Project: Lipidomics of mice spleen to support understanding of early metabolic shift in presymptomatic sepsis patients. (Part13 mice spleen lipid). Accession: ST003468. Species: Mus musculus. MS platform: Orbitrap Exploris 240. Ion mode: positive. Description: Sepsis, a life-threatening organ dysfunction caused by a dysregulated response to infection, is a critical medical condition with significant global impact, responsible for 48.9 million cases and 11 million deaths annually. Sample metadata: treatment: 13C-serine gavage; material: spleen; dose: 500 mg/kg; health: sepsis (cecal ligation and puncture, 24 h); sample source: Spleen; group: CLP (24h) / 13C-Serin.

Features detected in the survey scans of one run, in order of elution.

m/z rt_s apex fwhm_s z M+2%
536.166 488 2.5e5 8 - -
361.366 489 2.3e5 11 - -
796.584 489 1.1e6 12 1 36
788.518 489 7.6e5 10 - -
805.492 489 2.7e5 5 - -
614.484 489 2.3e5 5 - -
747.153 490 3.4e5 8 - -
628.194 490 2.9e5 62 - -
388.254 490 2.6e5 61 - -
826.702 490 2.2e5 5 - -
692.559 491 2.2e6 9 1 12
769.548 491 6.1e5 12 - -
274.274 491 2.1e5 61 - -
937.570 491 2.1e5 8 - -
791.571 491 6.2e5 10 - -
751.601 491 2.0e5 6 - -
866.246 492 5.4e5 6 1 70
879.242 492 4.6e5 6 - -
878.243 492 4.4e5 5 - -
843.584 492 2.2e5 5 - -
837.565 493 3.6e5 6 - -
833.587 493 3.0e5 11 - -
795.606 493 2.0e5 12 - -
224.128 493 1.1e6 558 - -
703.215 493 2.5e5 10 1 -
830.566 493 2.4e5 10 1 -
344.228 493 2.4e5 32 - -
1192.168 493 2.3e5 7 1 96
893.255 493 2.3e5 6 - -
692.520 493 2.0e5 7 - -
738.505 494 5.0e5 7 1 -
1221.200 494 3.7e5 8 1 -
647.459 494 3.0e5 8 1 -
1220.199 495 3.0e5 9 - -
438.379 495 2.8e5 61 - -
1165.138 495 6.6e5 8 1 72
832.582 495 6.3e5 10 - -
823.545 495 2.1e5 9 - -
741.195 496 1.1e6 9 - -
788.557 496 9.7e5 8 1 -
792.553 496 9.5e5 9 1 -
840.587 496 5.5e5 8 1 -
1164.137 496 5.3e5 8 - -
806.568 497 1.7e6 11 1 -
743.195 497 6.6e5 8 1 -
371.240 497 4.9e5 12 - -
822.539 497 3.5e5 8 - -
804.264 498 1.1e6 9 1 58
742.196 498 8.4e5 9 - -
821.617 498 6.2e5 13 1 -
818.279 498 5.6e5 11 1 71
854.461 498 3.6e5 9 1 -
797.161 498 2.5e5 8 1 -
986.222 498 2.0e5 14 1 -
733.557 498 2.0e5 13 - -
770.510 499 1.8e6 9 1 13
1105.171 499 4.5e5 9 1 65
804.531 499 2.5e5 8 - -
1496.049 499 2.4e5 7 1 63
832.477 499 2.2e5 7 1 -
781.187 499 2.2e5 9 - -
745.193 499 2.1e5 4 - -
1161.234 499 2.1e5 8 1 65
786.476 500 6.4e5 9 1 29
792.494 500 4.9e5 9 1 -
1104.171 500 3.8e5 9 - -
910.632 500 2.9e5 8 1 -
524.504 500 4.0e5 7 - -
914.202 500 3.0e5 9 1 -
546.486 500 2.9e5 7 1 -
832.295 500 2.4e5 7 1 66
910.218 501 7.9e5 9 1 75
506.493 501 3.3e5 7 - -
966.291 501 2.8e5 7 1 -
700.235 502 1.5e6 8 1 41
969.261 503 3.2e5 9 1 53
968.261 503 3.2e5 9 - -
703.234 503 2.9e5 7 1 -
860.617 504 7.4e5 11 1 21
940.229 504 4.0e5 5 1 68
488.301 506 3.0e5 5 - -
836.197 506 2.4e5 12 1 70
778.538 507 6.0e5 8 1 -
816.565 507 3.2e5 10 - -
638.270 508 1.3e6 7 1 36
836.544 508 2.4e5 9 1 -
814.560 509 1.9e6 10 1 -
792.553 509 1.0e6 9 1 16
838.560 509 5.5e5 11 1 22
764.520 510 2.7e5 11 1 -
796.527 514 3.5e5 13 1 18
844.622 515 3.5e5 11 1 -
596.169 515 1.7e6 8 1 41
822.600 518 6.2e5 14 1 18
779.614 518 4.0e5 8 1 12
724.528 518 4.9e5 10 1 23
734.527 518 2.0e5 8 1 -
742.575 520 1.0e6 10 1 -
999.199 520 2.4e5 9 1 28
982.185 521 9.0e5 9 1 91
790.572 521 7.2e5 11 1 -
996.201 522 4.6e5 9 1 79
954.154 522 1.8e6 9 1 80
1010.216 522 7.5e5 9 1 89
1014.210 522 2.5e5 8 1 -
975.082 522 2.0e5 8 1 88
282.905 523 2.7e5 52 - -
1075.288 523 2.3e5 8 1 60
288.922 523 2.0e5 36 - -
750.543 524 1.4e6 10 1 18
700.235 524 1.2e6 15 1 43
910.218 524 4.3e5 12 1 76
875.182 524 3.0e5 8 1 74
1074.288 524 2.0e5 9 - -
852.231 525 3.5e5 11 1 71
880.261 525 2.1e5 10 - -
711.566 529 5.2e5 9 1 11
878.559 531 2.8e5 9 - -
760.200 531 2.6e5 9 1 59
766.538 532 1.1e6 13 1 -
932.622 532 5.7e5 8 1 18
768.552 532 5.6e5 10 - -
742.538 534 1.3e6 11 1 -
797.616 536 1.9e6 15 - -
800.559 536 5.7e5 9 1 22
1160.232 537 9.7e5 10 1 108
1146.215 537 1.9e5 9 - -
1104.171 538 2.2e6 12 1 103
1132.202 538 5.1e5 9 1 89
744.552 538 3.0e5 8 - -
768.494 538 6.0e5 10 - -
371.240 538 5.7e5 13 1 -
831.465 538 2.8e5 8 - -
892.432 538 2.6e5 9 1 -
1147.218 538 2.3e5 8 1 -
762.477 539 1.1e6 9 - -
236.168 539 2.6e5 14 - -
849.561 539 2.6e5 9 1 -
842.605 539 2.5e5 8 - -
1448.048 540 1.7e6 7 1 42
822.629 540 4.8e5 12 - -
808.480 540 4.3e5 9 1 -
1470.029 540 2.5e5 6 1 -
331.248 540 2.0e5 10 - -
908.613 540 1.9e5 10 1 -
583.509 540 1.9e5 8 - -
1136.200 540 1.9e5 10 - -
744.003 540 1.9e5 8 2 -
830.462 541 5.6e5 10 - -
763.480 541 4.8e5 10 1 -
848.557 542 6.4e5 9 - -
767.578 542 7.2e5 12 - -
748.517 542 4.2e5 11 - -
1101.267 542 3.0e5 5 - -
786.592 542 2.9e5 11 - -
743.501 542 2.6e5 6 - -
753.585 543 1.2e6 7 1 -
982.312 543 7.8e5 7 1 77
810.701 543 2.7e5 8 - -
769.497 543 2.6e5 10 - -
704.559 543 2.2e5 7 - -
238.099 543 2.0e5 58 - -
799.604 543 5.5e5 15 1 -
801.162 543 2.8e5 7 - -
228.105 543 2.3e5 59 - -
1072.234 543 2.0e5 7 - -
891.212 544 1.5e6 8 1 84
766.573 544 1.4e6 11 - -
1046.205 544 1.1e6 14 1 -
955.282 544 7.1e5 6 1 44
954.281 544 7.1e5 6 - -
968.295 544 4.2e5 7 1 -
1073.233 544 2.3e5 6 1 -
908.239 544 2.2e5 5 - -
714.250 545 1.0e6 8 1 57
872.556 545 8.2e5 9 1 34
909.228 545 3.4e5 6 - -
912.221 545 3.0e5 8 - -
368.425 545 2.4e5 58 - -
928.249 545 1.5e6 9 1 26
798.600 545 1.2e6 16 - -
910.220 545 5.2e5 7 - -
1474.064 545 2.7e5 4 1 -
1458.088 546 1.0e6 7 1 68
556.442 546 2.0e5 61 - -
1044.203 547 1.3e6 13 1 -
1048.203 547 4.8e5 14 - -
792.553 548 1.1e6 9 1 -
769.554 548 7.7e5 10 - -
806.568 548 4.3e5 7 - -
757.052 549 1.5e6 8 1 -
819.524 549 9.3e5 11 - -
918.523 549 7.0e5 11 - -
834.498 549 5.1e5 14 - -
1128.813 549 4.9e5 5 - -
911.221 549 4.7e5 9 - -
854.517 549 4.1e5 12 - -
1472.147 549 3.8e5 7 - -
803.549 549 3.4e5 9 - -
842.530 549 3.3e5 8 - -
1484.105 549 1.9e6 8 1 49
1112.339 549 1.6e6 5 2 -
1147.332 549 1.2e6 7 2 -
1146.327 549 9.7e5 8 - -
1154.816 549 7.5e5 5 1 -
762.543 549 6.6e5 8 - -
886.512 549 6.1e5 12 - -
768.552 550 1.6e6 9 - -
824.542 550 1.2e6 10 - -
890.529 550 7.3e5 12 - -
787.538 550 6.5e5 5 2 -
1185.306 550 5.4e5 8 - -
762.030 550 4.6e5 9 - -
1162.808 550 3.4e5 8 - -
745.558 551 1.9e6 7 2 -
754.046 551 1.7e6 8 1 -
1120.323 551 8.8e5 7 2 -
807.661 551 8.4e5 8 1 -
1490.113 551 8.2e5 8 1 54
1479.621 551 8.0e5 5 2 -
814.512 551 6.0e5 11 - -
823.634 551 4.7e5 11 - -
961.528 551 4.3e5 10 - -
344.228 551 2.7e5 6 - -
227.451 551 2.3e5 7 - -
1471.140 551 1.4e6 7 - -
203.086 551 9.5e5 12 - -
735.461 551 8.1e5 10 - -
893.540 551 7.5e5 10 - -
732.546 551 3.1e5 5 - -
451.740 551 2.6e5 4 - -
818.524 552 1.8e6 11 - -
386.762 552 7.5e5 10 2 -
1123.331 552 6.7e5 8 2 -
761.533 552 6.5e5 5 - -
1155.322 552 6.4e5 7 - -
843.583 552 5.3e5 8 - -
892.537 552 4.5e5 14 - -
1129.315 552 4.3e5 7 - -
891.539 552 2.7e5 7 - -
1146.834 553 1.4e6 7 - -
734.409 553 6.8e5 9 - -
802.541 553 3.8e5 10 - -
825.545 553 8.2e5 10 - -
841.527 553 6.0e5 13 - -
792.588 554 1.1e6 8 1 -
473.399 554 7.3e5 8 1 -
850.538 554 2.5e5 4 - -
490.425 555 1.3e6 8 1 -
546.488 555 5.9e5 7 1 -
532.473 555 3.5e5 7 - -
533.477 555 2.1e5 7 - -
594.242 556 7.2e5 8 1 40
897.186 556 2.1e5 5 - -
387.263 556 2.0e5 7 - -
518.458 557 6.2e5 7 - -
820.204 558 1.9e5 8 - -
1216.751 559 6.4e5 9 1 -
563.466 559 2.4e5 10 - -
1222.849 560 4.2e5 9 1 -
1494.150 560 2.0e5 12 - -
1194.818 560 1.3e6 10 1 38
1236.861 560 3.1e5 7 1 -
864.638 560 2.3e5 9 - -
1215.746 561 8.1e5 7 - -
1199.770 561 3.5e5 8 1 -
863.637 562 6.5e5 11 - -
776.560 563 1.5e6 24 - -
760.239 564 8.0e5 11 1 55
837.217 564 3.1e5 9 - -
742.542 564 1.9e5 16 - -
701.531 565 1.5e6 9 - -
763.235 565 3.2e5 9 - -
463.131 565 2.0e5 60 - -
726.543 566 1.8e6 13 1 17
845.539 566 6.7e5 12 - -
819.635 566 4.7e5 12 - -
780.560 566 4.1e5 8 - -
977.515 566 2.1e5 8 1 -
706.574 566 1.3e6 9 1 -
834.219 566 8.8e5 9 1 79
944.539 566 6.0e5 12 1 -
759.071 566 2.6e5 11 - -
850.557 567 8.6e5 12 1 -
916.549 567 6.6e5 9 1 37
702.535 567 4.6e5 9 - -
912.528 567 4.6e5 16 1 -
860.513 567 2.7e5 16 - -
1159.347 567 2.3e5 12 2 -
399.770 568 6.7e5 15 - -
919.557 568 4.5e5 12 - -
880.533 568 3.9e5 13 1 -
772.577 568 3.4e5 9 - -
846.543 568 2.9e5 13 1 -
1185.352 568 2.5e5 9 2 -
986.233 568 2.5e5 9 - -
829.557 568 2.2e5 10 - -
844.537 568 1.4e6 13 - -
757.621 568 9.5e5 10 1 17
867.543 568 4.5e5 10 1 -
980.516 568 3.3e5 11 - -
828.556 568 1.9e5 9 - -
1104.172 569 9.8e5 10 1 107
779.559 569 7.8e5 11 2 -
771.572 569 5.6e5 9 2 -
833.672 569 4.6e5 13 1 -
818.641 569 4.3e5 12 - -
1151.364 569 3.0e5 4 2 -
896.498 569 2.7e5 8 - -
783.067 570 8.0e5 10 1 -
798.599 570 5.4e5 11 - -
840.527 570 4.5e5 7 - -
400.272 570 3.6e5 8 - -
1161.235 570 3.1e5 9 - -
1152.865 570 2.9e5 3 - -
861.522 570 2.5e5 8 - -
731.542 570 2.2e5 13 - -
845.291 570 3.8e5 8 - -
839.210 570 3.3e5 8 1 -
984.240 570 2.8e5 4 - -
920.561 570 2.8e5 16 - -
596.224 570 2.0e5 14 - -
878.339 570 1.9e5 9 - -
954.282 571 1.2e6 10 - -
355.070 571 3.6e5 7 - -
987.546 571 2.4e5 12 - -
908.241 571 2.1e5 9 - -
891.210 572 7.8e5 11 1 74
741.193 572 5.9e5 9 1 -
819.178 572 4.7e5 7 1 44
864.265 572 4.4e5 8 - -
730.538 572 4.2e5 8 - -
974.497 572 3.1e5 15 - -
813.550 572 2.9e5 12 2 -
758.222 572 2.1e5 7 - -
860.329 572 7.9e5 9 1 65
299.062 572 4.0e5 12 - -
799.602 572 2.7e5 12 - -
985.237 572 2.5e5 10 - -
464.748 572 2.5e5 13 - -
982.311 573 1.1e6 10 - -
955.284 573 1.1e6 8 1 56
874.344 573 1.0e6 9 1 68
984.310 573 1.0e6 10 1 40
801.160 573 6.0e5 10 1 56
969.299 573 3.9e5 11 - -
970.293 573 3.8e5 12 1 -
947.180 573 3.2e5 9 1 71
933.202 573 2.5e5 9 - -
909.231 573 2.3e5 5 1 78
865.266 574 4.6e5 8 1 33
859.306 574 4.2e5 7 - -
780.593 574 2.1e5 8 - -
572.437 574 1.9e5 25 - -
777.232 574 2.5e5 21 - -
359.029 574 2.4e5 9 - -
898.183 575 2.1e6 9 - -
783.637 575 1.1e6 11 1 -
983.312 575 1.0e6 11 - -
968.294 575 4.4e5 10 - -
690.263 575 4.0e5 9 - -
931.201 575 2.5e5 9 1 -
886.632 575 2.3e5 9 - -
225.132 575 1.9e5 24 - -
763.549 576 2.7e5 13 - -
936.304 576 2.5e5 9 - -
939.232 576 2.2e5 11 1 -
752.559 576 2.1e6 14 1 -
1002.266 576 5.3e5 9 - -
1048.203 576 2.1e5 12 - -
1044.202 577 5.4e5 14 - -
1102.263 577 2.2e5 8 - -
774.540 577 1.9e5 8 - -
1000.269 578 5.5e5 11 - -
1046.205 578 5.4e5 11 - -
1001.270 578 5.6e5 9 - -
1003.261 578 3.1e5 14 - -
864.639 578 2.2e5 9 - -
938.303 578 2.2e5 9 - -
776.559 579 1.5e6 12 1 -
754.568 579 3.3e5 13 - -
1028.172 579 3.2e5 18 - -
1124.837 580 1.9e5 8 1 -
597.569 581 2.9e5 7 - -
1029.170 581 2.5e5 19 1 -
583.579 581 2.0e5 9 - -
758.570 582 1.9e6 3 1 -
862.633 582 1.1e6 14 - -
596.573 582 6.2e5 7 - -
785.587 582 4.3e5 3 - -
753.610 582 3.3e5 2 - -
1076.029 582 3.3e5 5 1 -
766.537 582 2.4e5 11 - -
597.597 582 6.0e5 7 1 21
702.214 582 3.5e5 25 - -
582.556 582 3.3e5 7 - -
1101.266 582 2.4e5 10 - -
1098.013 583 2.0e6 6 1 41
732.590 583 1.1e6 12 1 -
863.637 583 7.4e5 12 - -
